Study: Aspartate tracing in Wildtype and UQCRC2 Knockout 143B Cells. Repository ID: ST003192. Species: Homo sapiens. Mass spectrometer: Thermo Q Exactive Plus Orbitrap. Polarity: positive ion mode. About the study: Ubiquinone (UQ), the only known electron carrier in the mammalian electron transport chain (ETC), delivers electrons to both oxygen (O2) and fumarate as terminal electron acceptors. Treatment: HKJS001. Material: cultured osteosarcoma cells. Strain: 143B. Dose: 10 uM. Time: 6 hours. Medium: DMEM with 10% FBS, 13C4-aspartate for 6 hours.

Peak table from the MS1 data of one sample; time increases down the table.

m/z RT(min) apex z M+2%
98.060 10.11 4.0e4 - -
531.969 10.11 3.4e4 - -
176.093 10.11 3.3e4 - -
105.045 10.11 3.3e4 - -
343.959 10.14 8.0e4 - -
263.993 10.14 4.6e4 - -
251.185 10.14 3.8e4 - -
420.331 10.14 3.6e4 - -
287.240 10.14 3.5e4 - -
371.024 10.14 3.3e4 - -
236.164 10.14 3.2e4 - -
115.131 10.14 2.6e4 - -
136.062 10.16 2.2e5 - -
422.035 10.16 1.6e5 - -
301.016 10.16 8.1e4 - -
398.993 10.16 6.0e4 - -
212.081 10.16 5.8e4 - -
165.091 10.16 4.1e4 - -
136.084 10.16 3.8e4 - -
612.118 10.16 3.8e4 - -
214.180 10.16 3.5e4 - -
282.279 10.16 2.8e4 - -
229.980 10.16 2.8e4 - -
584.088 10.19 2.0e5 1 -
97.029 10.19 7.9e4 - -
408.019 10.19 7.7e4 - -
398.168 10.19 5.2e4 - -
752.069 10.19 4.6e4 - -
292.133 10.19 4.2e4 - -
212.078 10.19 4.2e4 - -
567.061 10.19 3.4e4 - -
685.201 10.19 3.0e4 - -
176.037 10.21 6.0e4 - -
426.990 10.21 5.9e4 - -
429.278 10.21 3.7e4 - -
304.175 10.21 3.2e4 - -
170.092 10.21 3.1e4 - -
274.216 10.21 3.1e4 - -
173.055 10.21 3.0e4 - -
153.102 10.21 2.7e4 - -
